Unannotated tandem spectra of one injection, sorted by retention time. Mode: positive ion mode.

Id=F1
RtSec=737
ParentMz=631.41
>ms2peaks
- (563.47 100)
- (430.91 80)
- (226.95 70)
- (362.93 50)
- (564.47 31)
- (158.96 30)
- (294.95 18)
- (631.44 17)
- (498.90 13)
- (565.47 12)
- (629.58 12)
- (256.27 11)
- (443.91 11)
- (393.22 10)
- (232.67 10)
- (164.92 10)
- (124.09 9)
- (271.16 9)

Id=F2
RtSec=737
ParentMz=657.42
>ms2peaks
- (589.48 100)
- (590.48 42)
- (591.50 16)
- (226.95 13)
- (328.22 10)
- (306.24 10)
- (136.04 9)
- (587.30 9)
- (589.58 9)
- (179.10 8)
- (385.17 8)
- (320.87 8)
- (149.11 8)
- (198.94 8)
- (252.88 8)
- (587.50 8)
- (530.53 8)
- (523.86 7)

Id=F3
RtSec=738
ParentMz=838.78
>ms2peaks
- (226.95 100)
- (566.89 54)
- (430.91 36)
- (702.87 35)
- (158.97 24)
- (294.94 23)
- (634.86 17)
- (498.90 15)
- (362.93 12)
- (835.56 11)
- (227.97 10)
- (703.87 10)
- (781.73 9)
- (331.22 8)
- (301.17 8)
- (767.48 8)
- (328.11 8)
- (89.18 8)

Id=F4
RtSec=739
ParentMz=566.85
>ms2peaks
- (226.95 100)
- (362.93 83)
- (430.91 64)
- (158.97 42)
- (563.46 32)
- (564.47 30)
- (294.94 22)
- (566.47 17)
- (282.31 15)
- (530.53 15)
- (441.56 13)
- (478.54 12)
- (227.95 12)
- (312.33 12)
- (227.98 11)
- (268.32 11)
- (158.01 10)
- (364.94 10)

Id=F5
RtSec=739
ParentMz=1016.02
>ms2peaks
- (508.54 100)
- (509.55 27)
- (226.95 26)
- (158.96 19)
- (589.50 14)
- (685.44 12)
- (1015.68 12)
- (408.23 11)
- (467.52 11)
- (149.14 10)
- (203.99 10)
- (510.54 10)
- (174.13 9)
- (884.80 9)
- (681.41 9)
- (227.95 9)
- (372.16 9)
- (447.91 9)

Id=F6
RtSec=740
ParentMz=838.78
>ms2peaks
- (226.95 100)
- (566.88 37)
- (702.86 34)
- (634.87 29)
- (158.97 23)
- (430.91 22)
- (362.93 19)
- (498.90 12)
- (703.87 10)
- (567.89 9)
- (635.88 9)
- (704.89 8)
- (838.78 8)
- (770.85 8)
- (158.86 7)
- (209.12 7)
- (122.10 7)
- (294.94 7)

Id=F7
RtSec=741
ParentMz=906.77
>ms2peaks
- (226.95 100)
- (634.87 36)
- (362.92 35)
- (430.91 26)
- (770.86 18)
- (566.89 12)
- (702.86 12)
- (227.97 11)
- (498.90 10)
- (904.57 10)
- (177.44 9)
- (499.91 9)
- (125.03 8)
- (285.23 8)
- (818.32 8)
- (145.05 7)
- (843.55 7)
- (158.97 7)

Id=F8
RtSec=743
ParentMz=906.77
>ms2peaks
- (226.95 100)
- (362.93 69)
- (566.89 31)
- (634.88 29)
- (770.86 28)
- (430.91 26)
- (702.86 24)
- (158.96 23)
- (294.94 19)
- (838.83 18)
- (132.98 12)
- (771.85 12)
- (155.27 11)
- (498.88 11)
- (563.47 11)
- (635.87 11)
- (591.24 10)
- (840.83 10)

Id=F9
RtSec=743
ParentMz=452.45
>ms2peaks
- (452.48 100)
- (259.03 10)
- (256.78 9)
- (315.20 9)
- (229.26 9)
- (430.90 9)
- (184.18 8)
- (280.86 8)
- (434.82 8)
- (284.30 8)
- (228.23 8)
- (284.92 8)
- (431.78 7)
- (431.47 7)
- (452.81 7)
- (257.27 7)
- (393.23 6)
- (305.79 6)

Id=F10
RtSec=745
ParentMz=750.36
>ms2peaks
- (709.38 100)
- (710.38 39)
- (711.38 31)
- (712.38 26)
- (747.84 18)
- (693.35 14)
- (226.95 11)
- (498.90 10)
- (715.85 8)
- (713.39 7)
- (467.54 7)
- (488.83 7)
- (746.85 7)
- (564.32 7)
- (685.45 7)
- (701.65 6)
- (747.79 6)
- (343.13 6)

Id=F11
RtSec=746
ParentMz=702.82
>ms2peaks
- (430.91 100)
- (226.95 64)
- (158.96 40)
- (498.90 36)
- (362.93 22)
- (566.88 19)
- (431.91 18)
- (228.96 15)
- (702.85 10)
- (699.47 10)
- (700.62 10)
- (563.46 9)
- (700.53 8)
- (495.26 8)
- (136.04 7)
- (664.47 7)
- (226.89 7)
- (345.16 7)

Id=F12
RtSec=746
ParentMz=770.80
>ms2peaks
- (226.95 100)
- (498.90 91)
- (430.91 59)
- (362.93 40)
- (158.96 34)
- (566.89 30)
- (634.87 19)
- (263.13 16)
- (363.92 14)
- (187.45 13)
- (702.86 12)
- (227.95 11)
- (494.62 10)
- (156.99 10)
- (230.08 10)
- (289.92 10)
- (767.50 10)
- (457.23 9)

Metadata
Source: Cyanobacteria
Instrument: maXis
Preparation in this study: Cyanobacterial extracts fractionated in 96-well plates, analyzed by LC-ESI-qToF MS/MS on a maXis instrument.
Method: LC-ESI-qToF MS/MS, maXis
Data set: Cyanobacteria
MassIVE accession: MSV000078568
